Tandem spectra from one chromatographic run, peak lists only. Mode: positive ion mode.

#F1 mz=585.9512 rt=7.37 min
mass/charge	Int.
102.0664	42
124.0799	58
133.0853	100
144.0767	19
146.0932	37
155.0985	43
166.0898	26
168.1071	20
177.1124	62
188.1030	22
190.1207	11
199.1250	20
210.1160	12
221.1383	33
232.1288	12
243.1513	13
254.1418	12
265.1639	16

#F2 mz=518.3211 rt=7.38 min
mass/charge	Int.
102.0662	93
111.0711	6
124.0797	64
129.1016	13
130.0854	11
131.0686	7
133.0852	100
134.0879	6
144.0762	14
146.0936	38
147.1128	19
155.0981	19
166.0891	9
177.1123	32
188.1026	7
280.2262	7
454.3264	6
518.3266	20

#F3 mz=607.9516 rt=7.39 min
mass/charge	Int.
102.0662	42
124.0797	57
131.0697	7
133.0852	100
144.0765	12
146.0932	37
155.0987	32
166.0898	15
168.1069	19
177.1118	60
188.1030	10
190.1200	11
199.1254	22
221.1382	31
243.1514	13
265.1648	11
604.8666	15
605.3686	9

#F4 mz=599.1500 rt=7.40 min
mass/charge	Int.
102.0663	40
124.0797	55
133.0852	100
144.0760	17
146.0933	36
155.0983	33
166.0897	18
168.1069	17
177.1126	66
188.1034	15
190.1199	8
199.1251	21
210.1158	10
221.1384	32
232.1293	9
243.1508	11
254.1429	8
265.1644	13

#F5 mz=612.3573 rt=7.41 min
mass/charge	Int.
102.0662	48
117.0899	9
124.0799	42
133.0852	100
144.0766	17
146.0927	33
155.0985	38
166.0897	21
168.1063	28
177.1118	64
188.1032	13
199.1251	21
210.1162	11
221.1382	30
243.1510	14
265.1642	14
610.0064	12
610.3411	12

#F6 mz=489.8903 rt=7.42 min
mass/charge	Int.
100.1109	100
101.1145	6
128.1063	24
133.0854	6
142.0855	8
156.1013	50
199.1805	11
213.1600	7
227.1749	17
241.1911	7
283.2020	11
340.2595	45
341.2624	10
354.2746	55
355.2780	11
368.2908	19
376.8108	7
489.8937	17

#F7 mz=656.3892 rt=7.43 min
mass/charge	Int.
102.0663	43
117.0901	11
124.0798	47
133.0854	100
144.0762	16
146.0930	36
155.0986	32
166.0903	18
168.1070	22
177.1122	70
188.1030	17
190.1201	12
199.1254	25
210.1163	13
221.1384	35
232.1292	11
243.1509	16
265.1647	17

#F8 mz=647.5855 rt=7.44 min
mass/charge	Int.
102.0662	48
117.0900	11
124.0797	53
133.0853	100
144.0762	21
146.0930	38
155.0985	30
166.0896	19
168.1069	23
177.1119	72
188.1034	10
199.1250	27
210.1162	11
221.1382	38
232.1297	11
243.1520	15
265.1649	16
309.1907	10

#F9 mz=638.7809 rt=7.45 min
mass/charge	Int.
102.0662	33
124.0797	52
133.0852	100
144.0759	13
146.0929	36
155.0983	36
166.0906	15
168.1069	19
177.1123	60
188.1026	16
190.1203	9
199.1255	21
210.1153	11
221.1385	34
232.1292	8
243.1510	15
254.1430	9
265.1641	12

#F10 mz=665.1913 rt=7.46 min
mass/charge	Int.
102.0661	44
117.0902	10
124.0799	51
133.0851	100
144.0762	19
146.0930	35
155.0986	32
166.0898	22
168.1068	21
177.1120	67
188.1031	18
190.1196	11
199.1251	22
210.1167	10
221.1382	39
232.1293	10
243.1507	17
265.1655	14

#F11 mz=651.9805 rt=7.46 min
mass/charge	Int.
102.0663	37
124.0799	40
133.0854	100
144.0761	15
146.0929	38
155.0982	35
166.0901	13
168.1067	14
177.1124	57
188.1023	12
190.1203	14
199.1252	19
210.1159	11
221.1384	32
232.1288	11
243.1512	18
265.1642	16
367.1367	27

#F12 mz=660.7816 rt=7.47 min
mass/charge	Int.
102.0662	41
117.0904	11
124.0798	48
133.0853	100
144.0762	18
146.0930	35
155.0984	30
166.0894	20
168.1069	17
177.1120	63
188.1029	13
190.1201	10
199.1250	23
210.1163	10
221.1385	31
243.1516	15
265.1655	17
342.2032	10

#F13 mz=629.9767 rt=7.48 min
mass/charge	Int.
102.0664	49
117.0911	10
124.0797	49
133.0853	100
144.0766	14
146.0932	31
155.0984	26
166.0901	19
168.1071	15
177.1122	61
188.1033	15
190.1208	13
199.1246	23
221.1391	39
232.1287	7
243.1512	13
265.1642	14
309.1898	8

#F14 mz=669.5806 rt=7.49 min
mass/charge	Int.
102.0662	41
124.0798	41
133.0850	100
144.0762	15
146.0933	29
155.0990	25
166.0901	16
168.1071	15
177.1120	64
199.1253	23
221.1380	31
225.1233	22
243.1352	20
265.1644	16
329.1809	19
342.2021	27
356.2179	41
487.2589	20

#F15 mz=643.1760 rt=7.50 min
mass/charge	Int.
102.0662	52
117.0899	17
124.0797	50
133.0851	100
146.0930	37
155.0985	30
168.1070	20
177.1122	74
188.1027	20
190.1201	13
199.1248	28
221.1382	36
243.1501	12
265.1643	14
300.7376	34
301.2394	16
472.8127	58
473.3147	28

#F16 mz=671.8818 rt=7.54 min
mass/charge	Int.
102.0663	45
124.0802	42
133.0855	100
144.0763	16
146.0937	25
155.0978	22
177.1123	53
187.1077	20
213.1226	20
221.1389	17
225.1236	36
243.1340	29
329.1827	34
342.2021	58
343.1990	30
356.2180	30
473.2433	26
487.2586	18

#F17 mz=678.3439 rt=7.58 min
mass/charge	Int.
116.0698	6
120.0797	13
133.0855	4
190.1227	4
213.1234	100
214.1267	10
218.1175	9
301.1548	13
319.1651	10

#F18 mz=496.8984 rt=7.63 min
mass/charge	Int.
100.1107	100
102.0661	26
124.0800	22
128.1060	21
133.0851	28
147.1113	13
156.1012	35
199.1806	10
204.1379	17
227.1748	20
232.1330	15
267.1331	52
283.2011	14
354.2750	69
355.2792	13
368.2899	20
493.3456	25
496.9018	14

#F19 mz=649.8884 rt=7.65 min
mass/charge	Int.
102.0667	44
117.0902	14
124.0796	61
131.0698	10
133.0854	100
144.0767	20
146.0930	48
155.0980	32
166.0897	22
168.1068	22
177.1121	60
188.1030	16
190.1204	12
199.1256	25
210.1160	12
221.1383	29
243.1509	15
265.1647	13

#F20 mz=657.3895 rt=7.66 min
mass/charge	Int.
102.0663	44
124.0794	53
133.0852	100
144.0766	15
146.0933	42
155.0983	27
166.0896	16
168.1069	25
177.1122	63
188.1040	17
199.1247	22
210.1145	13
221.1385	31
225.1242	13
265.1658	18
329.1820	21
342.2033	43
455.2853	31

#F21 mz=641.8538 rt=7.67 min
mass/charge	Int.
102.0660	41
117.0903	8
124.0796	58
131.0689	6
133.0852	100
144.0759	16
146.0932	30
155.0986	21
166.0898	16
168.1069	20
177.1122	47
188.1035	15
190.1195	6
199.1254	11
210.1172	7
221.1382	20
232.1287	7
265.1654	7

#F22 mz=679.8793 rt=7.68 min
mass/charge	Int.
102.0661	42
117.0898	10
124.0800	48
133.0853	100
144.0761	14
146.0929	28
155.0982	21
166.0902	15
168.1067	16
177.1120	51
188.1032	14
190.1202	10
199.1256	15
210.1168	11
213.1232	14
221.1382	21
232.1292	8
677.8826	8

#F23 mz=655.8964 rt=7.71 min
mass/charge	Int.
102.0661	59
117.0898	17
124.0797	66
133.0851	100
144.0764	30
146.0930	49
155.0984	20
166.0900	25
168.1067	19
177.1120	60
188.1028	21
199.1249	14
210.1172	14
213.1230	25
221.1392	23
329.1814	21
342.2023	33
455.2850	18

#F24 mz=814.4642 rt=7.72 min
mass/charge	Int.
102.0662	4
120.0797	22
133.0852	8
183.1495	4
211.1434	5
225.1230	11
243.1333	13
249.1235	4
308.1958	8
328.2224	13
372.1913	8
390.2028	10
425.2751	100
426.2775	23
487.2542	6
572.3439	4
673.3905	8
674.3925	4

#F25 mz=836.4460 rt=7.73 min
mass/charge	Int.
102.0660	7
117.0899	4
124.0808	11
133.0853	27
134.0887	3
144.0761	6
146.0927	6
155.0959	4
166.0901	4
168.1053	4
177.1115	10
221.1385	5
425.2744	6
447.2577	4
624.2953	4
737.3820	12
738.3856	7
836.4489	100

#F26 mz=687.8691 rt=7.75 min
mass/charge	Int.
102.0659	39
117.0902	14
124.0794	39
131.0684	8
133.0854	100
144.0764	30
146.0934	27
155.0987	18
166.0900	29
168.1066	11
177.1119	44
188.1033	19
199.1248	11
210.1170	11
221.1375	15
230.2111	9
232.1295	15
254.1421	9

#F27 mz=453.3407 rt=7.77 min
mass/charge	Int.
102.0668	12
104.0520	44
116.0694	60
120.0799	100
129.1018	17
133.0848	16
138.0920	12
147.1135	13
190.1218	44
203.1211	39
213.1240	39
218.1170	21
249.1268	19
286.1588	17
301.1551	58
302.1584	14
313.7456	13
448.2243	14

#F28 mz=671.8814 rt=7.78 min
mass/charge	Int.
102.0663	25
124.0798	27
129.1015	21
133.0853	49
146.0931	20
177.1121	28
187.1079	35
200.1275	15
239.1394	19
328.2228	34
329.1819	83
356.2177	100
357.2210	18
428.2502	27
487.2581	51
488.2602	13
600.3419	16
642.3801	20

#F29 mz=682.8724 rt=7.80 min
mass/charge	Int.
102.0662	49
117.0901	17
124.0799	52
133.0852	100
144.0760	19
146.0931	43
155.0983	19
166.0898	21
168.1072	20
177.1119	51
187.1075	23
188.1038	15
199.1253	13
221.1382	21
243.1504	12
356.2177	33
487.2575	14
682.8755	26

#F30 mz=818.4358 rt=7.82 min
mass/charge	Int.
102.0665	6
117.0891	3
120.0796	3
124.0794	5
133.0848	14
144.0767	3
146.0932	3
166.0904	3
177.1116	4
221.1389	3
326.2447	3
425.2752	7
426.2802	3
495.2570	4
594.3253	4
719.3725	15
720.3766	6
818.4374	100

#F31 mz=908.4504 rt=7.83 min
mass/charge	Int.
120.0801	27
133.0849	11
190.1219	13
213.1231	100
214.1264	13
218.1170	12
249.1259	16
301.1546	59
302.1577	10
304.1688	9
420.2270	14
441.2714	14
448.2233	24
479.2309	10
549.2742	19
691.3470	9
696.3403	14
908.4526	50

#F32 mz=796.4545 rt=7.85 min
mass/charge	Int.
102.0669	4
120.0798	20
133.0859	6
177.1117	5
183.1499	4
211.1436	4
225.1234	15
231.1714	3
308.1962	4
328.2235	9
372.1921	7
425.2756	100
426.2794	23

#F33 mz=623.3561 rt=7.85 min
mass/charge	Int.
102.0662	53
117.0900	15
124.0797	59
131.0694	6
133.0853	100
134.0883	6
144.0765	11
146.0930	35
155.0983	24
166.0900	15
168.1069	17
177.1120	45
188.1029	11
190.1199	8
199.1255	14
221.1381	20
232.1293	6
265.1643	7

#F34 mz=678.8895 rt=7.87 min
mass/charge	Int.
187.1078	34
213.1598	16
253.1547	60
271.1652	41
326.2435	87
327.2469	90
328.2494	20
329.1819	79
342.2385	28
370.2336	100
371.2365	20
428.2508	26
439.3279	26
440.3304	51
501.2736	48
553.4150	16
614.3573	16
642.3813	17

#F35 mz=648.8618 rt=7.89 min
mass/charge	Int.
102.0662	49
117.0900	17
124.0797	50
129.1011	13
133.0852	100
144.0761	13
146.0931	32
155.0982	23
166.0900	12
168.1069	14
172.0967	11
177.1119	49
211.1069	13
221.1389	17
300.1919	23
328.1864	48
329.1856	12
459.2278	18

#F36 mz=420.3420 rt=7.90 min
mass/charge	Int.
95.0845	6
109.1007	4
126.0915	5
149.0219	8
276.7107	5
326.2452	4
333.2497	5
374.8149	6
389.3266	18
389.8275	11
393.8194	5
402.8250	10
410.3333	11
410.8355	7
411.3399	100
411.8415	41
412.3410	17
420.3452	5

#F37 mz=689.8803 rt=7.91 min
mass/charge	Int.
102.0664	47
117.0901	21
124.0799	50
133.0853	100
144.0764	17
146.0930	41
155.0989	22
166.0900	16
168.1070	18
177.1119	50
187.1077	13
213.1236	21
221.1378	17
253.1551	28
271.1655	21
370.2339	35
501.2747	16
689.8821	21

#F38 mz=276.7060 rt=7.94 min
mass/charge	Int.
114.0908	18
142.0859	5
150.1288	43
182.1172	6
185.1642	25
191.0868	9
192.0934	38
196.1328	12
197.1278	5
203.0851	13
204.0921	5
205.1009	15
213.1609	20
220.0887	100
220.1673	5
231.0811	4
235.1106	16
263.1079	5

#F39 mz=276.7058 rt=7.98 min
mass/charge	Int.
95.0845	4
114.0910	6
142.0406	4
150.1292	20
185.1649	11
191.0851	6
192.0923	32
196.1341	4
197.1274	7
202.0777	4
203.0863	15
204.0947	8
205.1012	20
213.1598	9
220.0885	100
220.1670	4
235.1108	20
263.1057	6

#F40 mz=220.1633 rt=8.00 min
mass/charge	Int.
95.0838	12
105.0695	19
108.0239	11
109.0057	15
114.0951	11
121.0289	11
123.0930	13
134.9547	62
139.0006	22
139.0497	14
147.0654	12
149.0233	100
159.0285	13
185.1663	11
190.1140	11
191.0870	96
192.0929	91
193.0974	27

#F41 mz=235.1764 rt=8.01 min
mass/charge	Int.
97.0750	100
98.0827	8
105.0686	14
105.9179	8
115.0319	9
123.0909	30
124.0246	7
124.0986	11
129.0689	9
130.0851	8
137.0235	8
142.0408	10
144.1387	8
164.0832	8
164.1088	8
202.0773	15
203.0786	9
220.0901	8

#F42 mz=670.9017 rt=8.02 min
mass/charge	Int.
102.0661	3
124.0796	4
133.0853	6
177.1120	3
196.1331	5
213.1597	8
326.2435	100
327.2469	15
439.3274	47
440.3310	10
552.4112	14
553.4153	4

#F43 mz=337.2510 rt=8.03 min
mass/charge	Int.
105.0690	42
114.0904	19
122.0951	16
137.0227	100
142.0859	17
148.0757	9
148.1119	35
150.1294	23
185.1653	13
192.0657	12
196.1328	15
205.1337	22
213.1600	14
220.1675	46
235.1799	14
276.7090	13
326.2436	56
327.2462	17

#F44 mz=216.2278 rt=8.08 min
mass/charge	Int.
97.1000	34
105.0685	7
111.1160	3
115.0530	5
189.0707	4
190.0812	3
191.0860	12
192.0902	5
198.2218	100
199.2258	18

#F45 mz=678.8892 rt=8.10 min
mass/charge	Int.
102.0664	52
117.0898	18
124.0796	57
133.0854	100
144.0760	19
146.0934	36
155.0983	22
166.0900	17
168.1067	14
177.1122	56
188.1032	12
199.1256	15
221.1383	19
329.1813	12
370.2333	20
674.8458	24
675.3503	17
675.8497	11

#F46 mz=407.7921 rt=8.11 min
mass/charge	Int.
100.1111	28
114.0897	46
120.0806	51
142.0856	13
196.1328	18
227.1748	100
251.1769	23
283.7172	72
284.2184	18
284.7238	15
326.2424	14
340.2598	79
340.7595	16
396.3376	23
396.8366	15
405.6719	36
406.1751	30
407.7970	19

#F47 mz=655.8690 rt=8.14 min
mass/charge	Int.
133.0854	12
143.1172	13
154.0855	8
172.0970	12
187.1078	7
225.1234	65
226.1261	8
243.1341	42
314.2073	33
329.1822	12
342.2025	100
343.2055	16
473.2424	27
474.2455	7
534.8100	7
570.3291	18
570.8306	11
655.8733	12

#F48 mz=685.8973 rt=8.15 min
mass/charge	Int.
100.1108	21
210.1488	4
213.1596	5
340.2592	100
341.2624	19
453.3431	48
454.3462	12
566.4271	13
567.4304	4

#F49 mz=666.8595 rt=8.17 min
mass/charge	Int.
102.0661	53
124.0799	48
133.0852	100
144.0757	20
146.0932	40
155.0980	21
166.0901	19
168.1074	16
177.1120	52
187.1073	18
188.1040	15
221.1379	16
328.2226	19
329.1824	36
342.2023	18
356.2181	47
469.3015	34
666.8629	20

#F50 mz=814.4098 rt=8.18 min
mass/charge	Int.
120.0799	19
172.1120	10
201.1055	5
225.1233	13
229.1005	9
326.1531	12
344.1969	7
346.1793	18
372.1914	9
425.2213	16
443.2319	100
444.2351	23
445.2322	6
655.3254	16
656.3279	5
673.3361	11
786.4184	8
814.4124	23

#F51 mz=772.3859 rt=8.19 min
mass/charge	Int.
102.0662	7
120.0800	20
124.0802	5
133.0855	11
190.1221	7
210.1127	10
218.1175	18
220.0969	5
221.1288	7
289.1548	11
301.1547	22
302.1588	4
307.1653	100
308.1689	18
319.1652	19
448.2221	9
466.2323	5
537.2701	7

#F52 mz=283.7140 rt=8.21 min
mass/charge	Int.
95.0846	4
100.1111	14
114.0905	10
157.1368	9
190.0794	4
191.0845	5
192.0939	36
193.0971	9
199.1801	4
203.0847	15
204.0935	6
205.1004	14
213.1599	5
220.0887	100
221.0922	18
231.0799	5
235.1117	17
236.1156	4

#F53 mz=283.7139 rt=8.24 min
mass/charge	Int.
100.1108	24
150.1289	6
157.1370	5
185.1653	4
190.0787	4
191.0858	5
192.0934	38
193.0959	5
202.0777	5
203.0863	13
204.0938	4
205.1015	21
206.1039	5
213.1578	4
220.0882	100
221.0917	20
235.1118	15
263.1075	4

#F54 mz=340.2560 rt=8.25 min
mass/charge	Int.
100.1109	92
105.0686	59
114.0902	25
122.0958	6
137.0227	100
138.0262	6
148.1113	21
150.1291	16
185.1649	15
192.0651	8
196.1329	11
205.1336	13
210.1489	11
213.1598	18
227.1753	8
240.2312	18
326.2436	28
340.2589	8

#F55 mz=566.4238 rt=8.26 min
mass/charge	Int.
102.0661	69
111.0717	8
117.0898	11
124.0798	66
133.0853	100
144.0759	20
146.0932	30
155.0983	13
166.0889	11
168.1081	6
177.1123	36
178.1129	6
188.1023	8
210.1478	19
213.1606	5
326.2451	16
340.2602	6
566.4276	9

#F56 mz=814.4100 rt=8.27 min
mass/charge	Int.
99.0792	14
102.0663	40
117.0906	21
120.0803	21
124.0800	28
133.0851	75
146.0918	20
166.0887	15
177.1118	31
188.1024	18
201.1045	15
326.2435	43
346.1776	20
425.2230	13
443.2319	100
444.2346	23
655.3246	14
814.4139	23

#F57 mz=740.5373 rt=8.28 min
mass/charge	Int.
100.1108	35
133.0852	8
142.0853	4
185.1647	6
199.1810	6
210.1486	22
213.1595	10
227.1753	12
326.2440	10
340.2594	100
341.2627	19
354.2750	4
453.3435	25
454.3463	6
467.3586	24
468.3619	6
580.4434	11
581.4467	5

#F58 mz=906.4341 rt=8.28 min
mass/charge	Int.
120.0800	28
190.1226	9
218.1175	16
301.1544	36
319.1653	20
340.1877	10
344.2174	12
346.1795	13
439.2547	17
441.2701	20
443.2322	100
444.2345	25
448.2234	15
457.2655	77
458.2681	20
466.2328	10
669.3594	10
904.4747	12

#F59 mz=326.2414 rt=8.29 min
mass/charge	Int.
95.0834	20
109.0987	20
116.9668	27
121.1116	19
125.1361	26
129.1026	62
134.0448	21
137.9237	19
147.1080	20
152.0696	90
152.9458	99
153.0738	21
168.9168	19
198.2231	100
241.2259	21
267.2436	42
303.1323	22
313.2481	32

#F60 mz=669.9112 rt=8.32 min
mass/charge	Int.
102.0664	50
117.0898	17
124.0795	58
133.0855	100
144.0764	15
146.0930	41
155.0988	28
166.0902	18
168.1072	17
177.1120	54
188.1030	16
199.1245	15
221.1385	21
253.1550	26
271.1652	19
329.1822	29
370.2332	44
483.3170	32

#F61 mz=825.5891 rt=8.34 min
mass/charge	Int.
100.1105	7
133.0850	9
142.0856	6
185.1653	6
196.1333	19
213.1593	18
326.2434	100
327.2467	20
340.2592	15
425.2751	9
439.3283	50
440.3315	11
453.3432	7
467.3599	5
552.4111	20
553.4145	7
580.4432	6
665.4968	7

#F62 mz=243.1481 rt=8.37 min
mass/charge	Int.
95.0590	19
95.0844	52
96.0881	20
98.0576	19
103.0544	16
112.0754	23
120.0097	16
120.0802	100
123.0029	17
133.1098	17
153.8936	18
154.0738	38
155.0784	36
162.9711	29
167.0032	20
171.0176	22
181.0195	17
204.0933	17

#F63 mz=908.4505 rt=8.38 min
mass/charge	Int.
120.0800	12
218.1175	10
221.1284	3
229.1005	5
249.1248	5
301.1545	15
319.1657	13
326.1540	6
346.1787	14
441.2705	5
443.2318	100
444.2346	23
445.2323	5
448.2229	7
466.2335	7
563.2856	4
590.2994	4
691.3469	5

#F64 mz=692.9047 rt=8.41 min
mass/charge	Int.
102.0663	42
117.0900	18
124.0799	43
133.0852	100
144.0757	21
146.0930	32
155.0984	16
166.0899	18
168.1072	18
177.1120	50
188.1021	12
199.1252	14
201.1230	14
210.1158	13
221.1386	18
253.1540	11
343.1975	19
384.2488	17

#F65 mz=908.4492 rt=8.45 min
mass/charge	Int.
120.0799	11
218.1177	9
229.1004	4
249.1251	4
301.1547	13
319.1654	13
326.1533	5
346.1788	12
443.2321	100
444.2354	22
445.2321	5
448.2225	7
466.2335	7
590.2994	4
691.3466	5

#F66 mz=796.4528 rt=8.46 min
mass/charge	Int.
120.0795	19
133.0854	12
172.1121	10
183.1487	9
211.1438	10
225.1229	16
308.1968	15
328.2229	16
344.1970	9
372.1943	9
407.2650	19
425.2756	100
426.2782	24
637.3706	13
638.3704	7
655.3770	9
768.4617	8
796.4551	20

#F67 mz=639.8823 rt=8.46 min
mass/charge	Int.
99.0794	10
102.0665	54
117.0900	15
124.0798	59
131.0695	10
133.0853	100
144.0764	22
146.0929	43
155.0981	25
166.0898	11
168.1067	20
177.1123	59
188.1030	12
199.1243	14
221.1375	18
300.1917	13
328.1866	32
441.2705	16

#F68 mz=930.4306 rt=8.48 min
mass/charge	Int.
133.0853	3
147.1118	1
226.2150	1
326.2453	3
333.2525	2
443.2321	7
444.2352	3
465.2141	3
466.2239	2
504.3470	4
505.3511	1
681.8553	2
682.3562	2
831.3679	11
832.3688	5
833.3745	2
886.4100	2
930.4318	100

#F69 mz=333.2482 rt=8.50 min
mass/charge	Int.
114.0900	37
115.0924	4
142.0850	43
150.1289	41
164.1268	8
185.1665	11
196.1334	29
197.1351	4
206.1714	3
213.1600	25
214.1629	4
220.1678	97
221.1708	5
227.1748	5
276.7096	51
277.2111	14
326.2436	100
327.2466	17

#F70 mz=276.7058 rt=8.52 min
mass/charge	Int.
95.0837	6
97.1005	7
109.1000	9
114.0899	5
123.1148	5
142.0423	3
147.1106	4
150.1296	9
191.0872	6
192.0932	31
200.2023	4
203.0853	12
204.0932	10
205.1003	16
218.1906	14
219.0812	4
220.0878	100
235.1103	6

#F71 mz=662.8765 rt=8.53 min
mass/charge	Int.
124.0797	10
129.1014	31
133.0851	17
172.1331	20
177.1120	9
182.1172	12
200.1282	31
239.1390	29
257.1497	14
328.2227	40
329.1817	17
356.2178	100
357.2211	18
487.2577	31
563.3204	27
563.8220	16
653.8760	12
662.8807	14

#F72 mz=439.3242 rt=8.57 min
mass/charge	Int.
95.0837	26
100.1109	100
102.0683	20
114.0910	24
120.0802	74
126.0902	20
130.0664	19
196.1347	16
234.1813	27
235.1093	28
241.1931	17
297.7324	45
326.2414	17
334.1711	17
340.2581	21
354.2752	27
388.2123	16
402.2062	19

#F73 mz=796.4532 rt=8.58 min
mass/charge	Int.
120.0797	19
172.1119	9
183.1490	6
211.1440	9
225.1232	12
308.1965	16
328.2227	17
344.1966	8
372.1914	10
407.2648	18
425.2753	100
426.2784	24
572.3430	5
637.3695	16
638.3723	6
655.3799	11
768.4616	10
796.4559	26

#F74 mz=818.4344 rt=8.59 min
mass/charge	Int.
133.0849	3
177.1122	2
196.1328	6
217.1369	3
245.1319	5
358.2157	24
359.2195	5
417.7074	4
418.2089	2
425.2755	3
447.2584	2
471.2993	12
472.3028	3
584.3821	5
594.3246	2
719.3719	8
720.3757	3
818.4377	100

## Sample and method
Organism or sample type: Photorhabdus or Xenorhabdus
Mass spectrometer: impact
Preparation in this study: Bacterial cultures grown in two media, extracted with methanol, analysed by LC-MS/MS on a Bruker impact qTOF.
Material: bacterial culture extract
Method: Bruker impact qTOF LC-MS/MS
Extract: methanol
Data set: PhotoXeno Thai screen
MassIVE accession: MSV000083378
